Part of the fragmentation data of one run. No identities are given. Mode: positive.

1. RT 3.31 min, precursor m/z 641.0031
mz	rel. int.
111.121	7
325.943	7
538.012	6
540.000	5
582.018	18
602.024	100
603.029	14
622.034	6
637.981	11
641.011	6

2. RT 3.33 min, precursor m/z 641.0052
mz	rel. int.
232.104	8
393.966	8
455.998	6
513.221	6
518.026	10
546.004	6
562.000	7
602.022	100
603.032	25
605.021	7

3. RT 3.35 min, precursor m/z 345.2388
mz	rel. int.
114.096	10
114.133	100
115.133	7
120.085	24
175.120	17
185.102	7
233.165	18
234.171	6
272.177	6
288.197	7

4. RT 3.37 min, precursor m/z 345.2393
mz	rel. int.
114.132	100
115.135	5
120.085	21
175.121	17
185.104	11
233.165	24
234.171	4
261.160	6
271.176	4
288.203	8

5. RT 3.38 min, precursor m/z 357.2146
mz	rel. int.
115.041	18
123.121	20
124.128	11
145.052	9
159.067	25
202.108	41
216.124	100
217.130	11
242.137	15
250.155	11

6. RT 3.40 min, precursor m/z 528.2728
mz	rel. int.
127.036	15
184.092	83
185.099	100
186.108	47
228.079	4
229.088	6
230.094	3
283.190	5
484.281	27
485.287	8

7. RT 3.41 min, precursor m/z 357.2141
mz	rel. int.
99.051	14
100.116	13
114.132	31
136.078	12
143.099	18
159.070	34
202.108	84
216.124	100
217.126	34
253.179	12

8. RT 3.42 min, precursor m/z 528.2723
mz	rel. int.
125.019	5
126.028	8
127.036	25
184.091	32
185.100	100
186.106	44
188.104	5
230.100	4
484.283	33
485.287	9

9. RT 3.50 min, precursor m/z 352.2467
mz	rel. int.
100.117	39
114.132	100
120.085	20
128.149	12
175.120	23
185.106	11
192.103	26
233.166	18
261.153	12
285.187	11

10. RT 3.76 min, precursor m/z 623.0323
mz	rel. int.
331.953	13
393.969	21
413.977	16
415.972	14
455.986	22
475.993	21
477.989	40
540.006	100
558.016	34
623.033	86

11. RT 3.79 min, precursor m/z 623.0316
mz	rel. int.
393.970	19
413.976	11
415.971	11
455.987	19
475.993	20
477.988	38
540.006	100
541.007	13
558.017	33
623.032	98

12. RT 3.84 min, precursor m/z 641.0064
mz	rel. int.
102.057	8
167.153	7
253.074	6
261.056	6
541.063	7
555.111	6
581.198	6
582.010	6
602.025	100
641.000	8

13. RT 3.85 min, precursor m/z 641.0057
mz	rel. int.
123.999	8
190.076	8
227.151	8
253.126	9
357.166	9
364.893	8
602.023	100
603.021	35
622.017	9
641.001	22

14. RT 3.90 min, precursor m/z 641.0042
mz	rel. int.
140.072	9
331.222	10
456.006	9
522.010	12
540.006	16
562.037	10
582.021	21
602.027	100
603.028	22
641.001	15

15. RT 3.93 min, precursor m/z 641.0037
mz	rel. int.
125.101	10
224.082	10
286.948	9
333.205	9
341.120	9
341.189	15
342.194	12
602.027	100
603.027	22
641.011	14

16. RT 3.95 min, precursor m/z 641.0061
mz	rel. int.
289.013	7
326.207	8
341.195	34
342.196	7
539.995	10
582.007	12
601.954	7
602.024	100
603.036	10
622.027	16

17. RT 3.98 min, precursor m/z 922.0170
mz	rel. int.
277.958	6
299.075	5
303.121	10
305.132	7
321.189	5
440.255	5
460.028	6
526.394	5
770.134	6
922.016	100

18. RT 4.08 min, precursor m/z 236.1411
mz	rel. int.
108.060	6
133.111	6
136.056	73
138.050	15
142.126	100
143.118	6
163.143	6
167.086	8
180.091	7
236.144	15

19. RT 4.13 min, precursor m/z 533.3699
mz	rel. int.
114.133	100
115.135	24
158.101	8
245.203	7
289.190	12
291.201	7
338.115	9
348.024	6
357.030	8
382.785	6

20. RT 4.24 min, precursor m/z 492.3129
mz	rel. int.
100.115	15
111.089	11
114.134	100
217.121	9
221.082	23
233.166	11
245.118	10
302.215	11
388.262	17
389.270	11

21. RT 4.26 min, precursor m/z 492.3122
mz	rel. int.
100.119	15
114.132	100
115.138	7
120.090	7
184.176	8
217.127	12
221.080	32
233.165	18
263.132	14
388.261	16

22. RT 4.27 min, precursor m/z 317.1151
mz	rel. int.
129.074	89
131.089	82
143.089	30
145.105	43
171.120	100
173.137	38
175.076	55
199.113	64
207.095	68
217.123	54

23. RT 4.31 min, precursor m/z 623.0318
mz	rel. int.
331.954	16
393.970	26
413.977	17
415.972	12
455.986	20
475.994	25
477.989	39
540.005	100
558.015	39
623.032	94

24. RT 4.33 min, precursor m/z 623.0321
mz	rel. int.
393.970	23
413.976	17
415.972	14
455.987	20
475.993	22
477.988	40
540.006	100
541.008	12
558.017	32
623.032	87

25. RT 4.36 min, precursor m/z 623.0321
mz	rel. int.
331.952	12
393.970	20
413.976	13
415.972	13
455.987	18
475.992	22
477.990	35
540.007	99
558.016	33
623.033	100

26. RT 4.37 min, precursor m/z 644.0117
mz	rel. int.
163.110	10
240.132	12
326.966	7
330.143	8
358.858	9
450.013	9
562.008	8
582.012	20
602.024	39
644.014	100

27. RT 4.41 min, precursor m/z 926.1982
mz	rel. int.
303.157	2
305.172	100
306.174	15
307.179	2
644.009	11
645.015	3
922.012	3

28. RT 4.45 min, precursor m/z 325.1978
mz	rel. int.
109.092	4
165.059	10
183.118	4
225.052	6
251.140	5
259.086	4
299.197	4
307.193	27
323.188	5
325.196	100

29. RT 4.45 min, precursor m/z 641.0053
mz	rel. int.
303.152	10
341.167	10
497.421	10
518.012	10
582.015	12
601.963	13
602.022	100
603.030	15
620.993	10
622.041	17

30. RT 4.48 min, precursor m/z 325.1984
mz	rel. int.
135.082	3
145.053	3
147.075	3
165.054	5
191.145	3
197.130	3
261.028	3
307.186	11
308.186	8
325.197	100

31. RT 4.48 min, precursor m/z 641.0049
mz	rel. int.
159.093	7
205.053	7
216.122	8
332.001	8
339.936	7
440.054	7
540.000	15
602.028	100
603.022	19
603.886	8

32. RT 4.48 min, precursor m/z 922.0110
mz	rel. int.
165.050	7
182.065	6
201.116	6
245.131	5
303.055	5
305.169	10
374.214	6
644.007	7
677.971	6
922.014	100

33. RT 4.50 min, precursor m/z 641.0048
mz	rel. int.
325.190	12
328.990	9
333.109	9
335.221	9
365.140	8
477.982	8
540.002	9
571.926	8
602.023	100
603.025	19

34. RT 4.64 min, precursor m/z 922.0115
mz	rel. int.
171.126	7
274.951	6
300.995	7
303.160	14
305.177	11
368.250	6
440.234	6
469.183	8
589.999	6
922.016	100

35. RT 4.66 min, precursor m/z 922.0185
mz	rel. int.
142.091	6
191.086	6
211.151	7
286.117	6
305.172	59
505.325	6
534.304	7
633.846	7
821.050	6
922.017	100

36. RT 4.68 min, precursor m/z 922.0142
mz	rel. int.
139.056	7
146.985	6
179.077	5
211.996	5
229.069	5
305.170	100
306.177	8
644.012	34
689.983	5
922.015	69

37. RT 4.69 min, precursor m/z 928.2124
mz	rel. int.
305.172	100
306.175	28
307.187	11
323.179	3
644.010	32
645.019	6

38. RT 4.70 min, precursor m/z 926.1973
mz	rel. int.
305.172	100
306.176	12
307.179	4
644.012	16
645.013	2
922.018	4

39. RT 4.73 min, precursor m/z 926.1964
mz	rel. int.
282.171	4
303.155	31
304.158	6
305.173	100
306.173	21
307.180	5
622.035	4
644.015	16
645.021	10
922.018	14

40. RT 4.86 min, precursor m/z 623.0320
mz	rel. int.
331.953	12
393.970	21
413.977	15
415.971	14
455.987	20
475.993	23
477.989	39
540.005	100
558.017	30
623.033	87

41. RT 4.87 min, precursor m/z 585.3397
mz	rel. int.
123.121	12
159.066	23
176.092	8
202.108	22
203.120	7
216.123	100
217.132	7
324.215	21
371.214	28
585.339	10

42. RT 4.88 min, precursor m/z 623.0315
mz	rel. int.
331.953	13
393.969	22
413.975	14
415.972	15
455.987	20
475.993	24
477.989	38
540.006	100
558.017	34
623.032	93

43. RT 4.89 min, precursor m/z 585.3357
mz	rel. int.
95.095	5
123.119	10
134.920	4
159.067	9
193.124	4
216.126	100
217.126	11
324.207	6
371.218	14
558.015	6

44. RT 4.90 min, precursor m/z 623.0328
mz	rel. int.
331.953	12
393.970	25
413.976	12
415.971	14
455.987	21
475.993	23
477.989	37
540.005	100
558.017	30
623.033	90

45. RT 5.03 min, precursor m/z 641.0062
mz	rel. int.
153.088	16
179.026	17
187.091	21
299.121	18
307.026	17
395.248	16
487.781	16
602.031	100
617.877	17
622.018	21

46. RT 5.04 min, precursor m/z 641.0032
mz	rel. int.
155.009	10
269.941	11
290.985	12
313.063	10
443.784	11
527.171	11
527.234	12
541.032	10
602.023	100
603.015	10

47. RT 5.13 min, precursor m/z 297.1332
mz	rel. int.
105.076	12
133.068	100
134.073	25
145.105	5
151.110	3
160.098	3
179.068	3
191.110	3
202.106	7
209.155	8

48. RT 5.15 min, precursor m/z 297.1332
mz	rel. int.
102.095	7
105.073	25
129.071	8
133.068	100
134.074	7
140.138	7
149.137	7
202.104	10
271.175	9
283.031	7

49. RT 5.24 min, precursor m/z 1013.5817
mz	rel. int.
226.187	4
368.252	3
398.242	5
399.243	5
558.911	3
585.179	4
618.035	3
622.332	3
688.373	4
1013.581	100

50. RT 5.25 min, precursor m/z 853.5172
mz	rel. int.
169.131	16
197.129	17
282.182	100
283.187	24
289.154	34
374.208	81
395.266	22
480.323	17
655.387	24
656.384	17

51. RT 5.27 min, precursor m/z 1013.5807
mz	rel. int.
184.070	5
214.107	5
297.104	5
373.146	6
409.119	5
413.071	5
453.175	6
601.372	5
643.545	5
1013.593	100

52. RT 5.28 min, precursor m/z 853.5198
mz	rel. int.
120.086	13
197.131	29
282.180	74
283.183	17
289.155	55
374.207	100
375.210	23
395.267	39
480.315	24
655.382	19

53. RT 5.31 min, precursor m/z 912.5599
mz	rel. int.
282.181	68
283.183	16
289.154	28
346.213	15
367.234	69
368.241	18
374.206	100
452.292	22
655.378	42
740.432	18

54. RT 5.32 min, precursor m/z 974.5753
mz	rel. int.
130.060	3
140.068	3
342.194	4
454.279	3
601.368	5
747.739	4
802.470	3
856.451	4
972.904	3
974.570	100

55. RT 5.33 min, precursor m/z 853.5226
mz	rel. int.
120.085	14
282.179	85
283.183	17
289.155	44
290.154	14
374.207	100
375.211	18
395.267	28
480.321	24
655.379	14

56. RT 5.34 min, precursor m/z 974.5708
mz	rel. int.
107.972	4
191.179	4
217.129	4
233.039	4
280.104	4
381.238	4
457.952	4
644.030	5
779.263	4
974.574	100

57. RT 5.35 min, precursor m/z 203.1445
mz	rel. int.
103.061	12
105.076	54
107.056	29
117.078	15
133.068	100
134.074	29
145.066	19
146.076	27
157.066	12
158.077	13

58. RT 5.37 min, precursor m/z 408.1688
mz	rel. int.
121.033	27
149.062	100
150.066	9
167.072	10
217.085	8
241.039	8
259.049	46
287.081	18
297.101	11
315.111	48

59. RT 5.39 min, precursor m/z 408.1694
mz	rel. int.
121.032	26
149.062	100
150.067	11
167.073	11
217.085	10
259.049	44
287.079	19
297.098	8
315.111	40
316.113	7

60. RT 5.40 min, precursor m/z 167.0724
mz	rel. int.
95.055	37
96.058	3
111.048	18
121.033	100
122.038	5
138.052	2
139.043	4
149.062	9
150.069	2
151.080	3

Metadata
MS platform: impact
Run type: blank
Data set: Trachymyrmex septentrionalis fungus garden colonized with Trichoderma sp JKS1879 JKS1921 and JKS1884
